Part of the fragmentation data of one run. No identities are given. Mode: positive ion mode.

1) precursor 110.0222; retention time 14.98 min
```
110.0222,16%
99.0154,5%
96.0113,16%
87.0061,100%
78.0005,9%
```

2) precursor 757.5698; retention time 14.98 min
```
185.0799,10%
184.0764,100%
125.0021,26%
104.1092,3%
98.9863,3%
87.1018,3%
86.0985,40%
71.0749,4%
60.0826,8%
```

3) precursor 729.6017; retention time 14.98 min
```
729.6024,58%
184.0764,100%
125.0021,22%
104.1091,3%
98.9862,3%
86.0984,34%
71.0749,3%
60.0826,8%
```

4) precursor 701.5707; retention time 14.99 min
```
701.5704,50%
184.0764,100%
125.0021,23%
104.1090,2%
98.9863,3%
86.0985,38%
71.0749,3%
60.0826,8%
```

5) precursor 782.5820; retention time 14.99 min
```
782.5809,73%
184.0764,100%
125.0021,27%
104.1091,3%
98.9861,3%
86.0985,42%
71.0748,5%
60.0826,9%
```

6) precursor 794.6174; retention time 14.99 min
```
794.6158,60%
184.0764,100%
125.0021,28%
104.1090,4%
98.9862,4%
86.0984,44%
71.0749,5%
60.0826,9%
```

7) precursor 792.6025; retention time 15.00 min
```
651.5426,2%
184.0764,100%
125.0021,29%
104.1091,3%
98.9863,4%
86.0984,48%
71.0749,5%
60.0826,10%
```

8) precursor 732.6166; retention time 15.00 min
```
184.0764,100%
125.0021,20%
104.1091,2%
98.9862,2%
86.0984,33%
71.0748,3%
60.0826,7%
```

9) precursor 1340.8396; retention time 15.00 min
```
1340.8323,3%
760.5946,11%
759.5842,5%
758.5811,23%
184.0764,100%
125.0021,20%
98.9862,3%
86.0984,31%
71.0748,4%
60.0826,8%
```

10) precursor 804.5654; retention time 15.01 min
```
804.5641,100%
621.4869,2%
184.0764,71%
146.9842,15%
125.0020,18%
105.0721,2%
98.9863,3%
95.0877,2%
93.0720,1%
91.0563,3%
86.0984,40%
81.0719,3%
71.0873,2%
71.0748,5%
67.0561,2%
60.0825,5%
57.0716,2%
```

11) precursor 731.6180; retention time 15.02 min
```
731.6207,40%
184.0764,100%
125.0020,25%
104.1090,3%
98.9863,3%
86.0984,39%
71.0748,4%
60.0826,9%
```

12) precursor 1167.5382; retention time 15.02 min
```
1167.5354,21%
869.3994,12%
583.2642,100%
565.2533,4%
523.2419,3%
299.1437,27%
297.1280,95%
285.1281,3%
279.1177,3%
271.1494,2%
271.1127,3%
269.1331,7%
253.1393,3%
251.1226,2%
239.1215,3%
238.1132,6%
237.1065,6%
227.1211,2%
225.1065,3%
210.1188,4%
209.1101,7%
184.0762,4%
```

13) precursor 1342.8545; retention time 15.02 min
```
1342.8542,3%
761.5956,2%
760.5936,11%
759.5847,5%
758.5812,34%
185.0799,4%
184.0764,100%
125.0021,22%
104.1090,2%
98.9864,3%
86.0984,35%
71.0748,4%
60.0826,8%
```

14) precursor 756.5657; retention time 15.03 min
```
756.5651,55%
184.0764,100%
125.0021,25%
98.9863,3%
86.0984,37%
71.0748,4%
60.0826,8%
```

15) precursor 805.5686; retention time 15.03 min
```
805.5649,100%
782.5733,2%
780.5609,2%
622.4934,2%
185.0800,10%
184.0763,92%
146.9841,19%
125.0020,26%
105.0720,2%
98.9863,4%
95.0874,3%
91.0559,3%
87.1017,6%
86.0984,54%
81.0717,3%
71.0748,8%
67.0562,4%
60.0826,10%
57.0717,4%
```

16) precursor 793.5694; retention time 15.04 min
```
185.0799,11%
184.0763,100%
146.9843,2%
125.0020,25%
104.1091,2%
98.9861,3%
87.1018,4%
86.0984,41%
71.0748,5%
60.0826,9%
```

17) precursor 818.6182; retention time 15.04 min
```
818.6166,54%
184.0764,100%
146.9840,3%
125.0020,27%
104.1090,3%
98.9861,4%
86.0984,46%
71.0749,5%
60.0826,9%
```

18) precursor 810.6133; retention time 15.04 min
```
810.6119,71%
184.0763,100%
125.0020,28%
104.1091,3%
98.9862,3%
86.0984,44%
71.0748,5%
60.0826,9%
```

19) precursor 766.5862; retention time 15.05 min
```
766.5855,65%
625.5284,2%
184.0764,100%
125.0020,24%
104.1091,2%
98.9862,3%
86.0984,38%
71.0748,4%
60.0826,9%
```

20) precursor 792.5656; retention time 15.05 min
```
651.5438,2%
184.0764,100%
125.0020,28%
104.1091,3%
98.9863,4%
86.0984,44%
71.0748,5%
60.0826,10%
```

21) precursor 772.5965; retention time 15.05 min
```
772.5980,56%
184.0764,100%
125.0021,23%
104.1092,3%
98.9863,3%
86.0985,37%
71.0749,4%
60.0826,9%
```

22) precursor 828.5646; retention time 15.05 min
```
828.5631,100%
645.4964,2%
184.0764,19%
146.9841,24%
131.0877,2%
125.0022,6%
117.0719,2%
109.1034,2%
105.0719,2%
95.0876,4%
93.0719,2%
91.0562,5%
86.0984,29%
81.0719,4%
79.0562,4%
71.0874,3%
71.0749,6%
67.0561,4%
60.0824,2%
57.0717,4%
56.0511,2%
55.0558,2%
```

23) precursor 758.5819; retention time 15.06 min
```
758.5809,67%
184.0764,100%
125.0020,26%
104.1091,3%
98.9862,3%
86.0984,39%
71.0749,3%
60.0826,8%
```

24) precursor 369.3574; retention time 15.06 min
```
369.3573,100%
175.1510,6%
161.1352,14%
149.1351,7%
147.1192,21%
135.1190,12%
133.1034,6%
123.1190,4%
121.1033,6%
119.0877,7%
109.1033,15%
107.0877,7%
105.0719,8%
95.0876,15%
93.0719,8%
91.0561,4%
83.0875,8%
81.0719,15%
69.0717,8%
67.0561,7%
57.0716,5%
55.0560,6%
```

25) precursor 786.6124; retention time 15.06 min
```
786.6105,67%
185.0799,3%
184.0764,100%
125.0021,26%
104.1090,3%
98.9863,4%
86.0984,42%
71.0749,4%
60.0826,9%
```

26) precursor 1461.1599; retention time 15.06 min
```
1461.1621,22%
184.0764,100%
125.0021,29%
104.1090,3%
98.9863,6%
86.0984,43%
71.0748,6%
60.0826,10%
56.0511,2%
```

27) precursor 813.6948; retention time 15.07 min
```
186.0806,5%
185.0799,12%
184.0763,100%
125.0020,26%
104.1092,3%
98.9862,3%
87.1017,5%
86.0984,41%
71.0748,4%
60.0826,10%
```

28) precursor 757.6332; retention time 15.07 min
```
185.0797,8%
184.0763,100%
125.0020,24%
104.1090,3%
98.9862,3%
87.1017,3%
86.0984,38%
71.0748,4%
60.0825,8%
```

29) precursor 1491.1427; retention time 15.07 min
```
1491.1509,16%
185.0801,7%
184.0763,100%
125.0020,25%
104.1090,3%
98.9862,5%
87.1017,3%
86.0984,37%
71.0748,6%
60.0826,8%
```

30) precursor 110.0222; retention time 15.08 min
```
110.0221,20%
99.0156,4%
96.0113,14%
87.0061,100%
78.0007,9%
72.9391,3%
```

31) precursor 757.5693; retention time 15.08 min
```
185.0796,9%
184.0763,100%
125.0020,27%
104.1090,3%
98.9862,4%
87.1017,3%
86.0984,40%
71.0748,4%
60.0826,8%
```

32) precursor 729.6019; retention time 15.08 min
```
729.6021,53%
184.0764,100%
125.0020,23%
104.1091,3%
98.9860,3%
86.0984,35%
71.0748,3%
60.0826,9%
```

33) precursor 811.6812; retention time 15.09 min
```
185.0798,11%
184.0763,100%
125.0020,26%
104.1091,3%
98.9861,4%
87.1017,5%
86.0984,37%
71.0748,4%
60.0826,9%
```

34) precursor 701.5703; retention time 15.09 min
```
701.5704,53%
184.0763,100%
125.0020,20%
104.1091,3%
98.9862,2%
86.0984,37%
71.0747,4%
60.0825,6%
```

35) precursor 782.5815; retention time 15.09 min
```
782.5809,64%
184.0764,100%
125.0021,21%
104.1092,3%
98.9863,3%
86.0984,37%
71.0748,5%
60.0826,8%
```

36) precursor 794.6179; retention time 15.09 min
```
794.6151,56%
185.0798,2%
184.0763,100%
125.0020,26%
104.1090,3%
98.9862,3%
86.0984,40%
71.0748,4%
60.0826,9%
```

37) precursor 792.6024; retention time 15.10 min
```
651.5435,3%
184.0763,100%
125.0020,25%
104.1091,3%
98.9862,4%
86.0984,41%
71.0748,4%
60.0825,8%
```

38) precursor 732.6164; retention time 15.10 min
```
184.0764,100%
125.0020,22%
104.1091,2%
98.9863,3%
86.0984,35%
71.0748,3%
60.0826,7%
```

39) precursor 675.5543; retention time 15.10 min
```
675.5540,49%
184.0763,100%
125.0020,23%
104.1091,3%
98.9860,3%
86.0984,35%
71.0747,2%
60.0826,7%
```

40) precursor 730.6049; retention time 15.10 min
```
730.5963,43%
185.0797,8%
184.0764,100%
125.0021,24%
104.1091,3%
98.9862,3%
87.1017,3%
86.0984,37%
71.0749,4%
60.0826,8%
```

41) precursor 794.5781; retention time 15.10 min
```
184.0764,100%
125.0020,27%
104.1091,4%
98.9863,4%
86.0984,44%
71.0748,5%
60.0826,10%
```

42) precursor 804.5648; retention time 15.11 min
```
804.5639,100%
621.4948,2%
184.0763,66%
146.9842,19%
125.0020,18%
119.0876,1%
105.0719,2%
98.9863,3%
95.0875,3%
93.0722,2%
91.0563,3%
86.0984,42%
81.0718,3%
79.0562,2%
71.0873,2%
71.0748,7%
69.0716,2%
67.0561,4%
60.0826,6%
57.0716,3%
56.0512,2%
55.0559,2%
```

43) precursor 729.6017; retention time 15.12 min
```
184.0764,100%
125.0020,25%
104.1092,3%
98.9861,3%
86.0984,36%
71.0749,3%
60.0826,7%
```

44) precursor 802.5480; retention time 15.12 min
```
802.5471,100%
619.4758,2%
185.0793,3%
184.0764,30%
146.9841,28%
125.0020,10%
117.0719,2%
105.0718,3%
95.0874,4%
93.0717,2%
91.0563,7%
86.0984,37%
83.0875,2%
81.0718,4%
79.0561,3%
71.0874,4%
71.0748,5%
69.0717,3%
67.0560,4%
60.0825,2%
57.0717,5%
56.0511,2%
```

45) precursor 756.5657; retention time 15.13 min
```
756.5654,68%
184.0764,100%
125.0021,21%
104.1092,2%
98.9863,3%
86.0984,36%
71.0748,3%
60.0826,7%
```

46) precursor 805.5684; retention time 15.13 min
```
805.5646,100%
622.4977,2%
185.0803,7%
184.0764,82%
146.9841,21%
125.0021,22%
105.0716,2%
104.1087,3%
98.9861,2%
95.0874,3%
91.0563,3%
87.1017,4%
86.0984,50%
81.0718,4%
79.0559,2%
71.0873,2%
71.0749,7%
67.0560,4%
60.0826,7%
57.0717,4%
56.0511,2%
```

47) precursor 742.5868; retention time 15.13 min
```
742.5850,73%
601.5253,7%
184.0764,100%
125.0021,24%
104.1091,2%
98.9860,3%
95.0877,3%
86.0984,36%
81.0718,4%
71.0748,4%
67.0560,4%
60.0826,9%
```

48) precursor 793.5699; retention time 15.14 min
```
652.5498,3%
185.0801,11%
184.0764,100%
146.9837,3%
125.0020,30%
104.1089,2%
98.9862,4%
87.1017,5%
86.0984,45%
71.0748,6%
67.0560,2%
60.0826,11%
```

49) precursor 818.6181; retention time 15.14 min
```
818.6168,60%
184.0764,100%
146.9840,2%
125.0020,27%
104.1091,3%
98.9861,3%
86.0984,44%
71.0748,5%
60.0826,9%
```

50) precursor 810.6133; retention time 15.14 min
```
810.6123,67%
184.0764,100%
125.0021,23%
104.1090,2%
98.9862,3%
86.0984,38%
71.0749,4%
60.0826,7%
```

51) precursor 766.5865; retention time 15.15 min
```
766.5858,59%
184.0764,100%
125.0021,27%
104.1091,3%
98.9862,3%
86.0984,41%
71.0748,5%
60.0826,9%
```

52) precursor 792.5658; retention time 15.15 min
```
651.5443,3%
184.0764,100%
125.0020,25%
104.1091,3%
98.9862,4%
86.0984,42%
71.0748,5%
60.0826,9%
```

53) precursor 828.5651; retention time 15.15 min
```
828.5628,100%
645.4960,3%
184.0764,15%
146.9841,27%
125.0018,4%
119.0874,2%
117.0717,1%
105.0718,2%
95.0876,4%
93.0717,2%
91.0561,6%
86.0984,28%
85.1029,2%
81.0718,3%
79.0562,4%
71.0876,2%
71.0748,5%
69.0716,2%
67.0560,5%
60.0825,1%
57.0716,4%
55.0558,2%
```

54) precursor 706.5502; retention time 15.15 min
```
186.0807,10%
185.0800,12%
184.0763,100%
127.0061,2%
125.0020,26%
104.1092,3%
98.9862,3%
87.1018,6%
86.0984,43%
71.0748,4%
60.0826,10%
```

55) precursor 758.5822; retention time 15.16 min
```
758.5806,49%
184.0764,100%
125.0020,21%
104.1091,2%
98.9862,2%
86.0984,33%
71.0749,3%
60.0826,7%
```

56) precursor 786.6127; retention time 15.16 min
```
786.6100,64%
185.0798,4%
184.0763,100%
125.0020,24%
104.1091,2%
98.9862,3%
86.0984,38%
71.0748,4%
60.0826,9%
```

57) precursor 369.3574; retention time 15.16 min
```
369.3573,100%
175.1507,6%
161.1351,15%
149.1350,6%
147.1191,23%
135.1190,11%
133.1033,7%
123.1191,6%
121.1034,6%
119.0876,9%
109.1033,16%
107.0876,8%
105.0720,9%
97.1031,4%
95.0876,18%
93.0719,7%
83.0875,7%
81.0719,19%
69.0718,7%
67.0561,8%
57.0716,5%
55.0560,5%
```

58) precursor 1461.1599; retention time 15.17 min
```
1461.1594,24%
184.0764,100%
125.0021,27%
104.1090,3%
98.9863,6%
86.0984,42%
71.0748,7%
60.0826,8%
56.0512,2%
```

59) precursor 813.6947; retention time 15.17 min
```
186.0810,4%
185.0799,11%
184.0764,100%
125.0021,28%
104.1091,3%
98.9862,4%
87.1017,5%
86.0984,44%
71.0748,5%
60.0826,9%
```

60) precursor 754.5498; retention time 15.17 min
```
754.5480,96%
725.5693,3%
184.0763,100%
146.9840,18%
125.0020,22%
104.1089,4%
95.0873,4%
86.0984,52%
81.0716,4%
71.0872,2%
71.0748,7%
69.0715,2%
67.0559,3%
60.0826,9%
57.0715,5%
```

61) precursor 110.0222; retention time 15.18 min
```
110.0222,16%
99.0153,4%
96.0115,15%
87.0061,100%
78.0007,6%
72.9389,2%
```

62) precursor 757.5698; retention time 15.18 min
```
185.0799,9%
184.0764,100%
125.0021,25%
104.1091,2%
98.9862,3%
87.1017,3%
86.0984,38%
71.0749,3%
60.0826,9%
```

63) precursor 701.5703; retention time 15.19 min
```
701.5698,48%
184.0764,100%
125.0020,22%
104.1090,2%
98.9863,2%
86.0984,35%
71.0749,3%
60.0826,7%
```

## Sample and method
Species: Homo sapiens
Study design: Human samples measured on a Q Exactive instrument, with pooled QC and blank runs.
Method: Q Exactive
Data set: data grenoble-08-06-2020-blabla
Keywords: chu
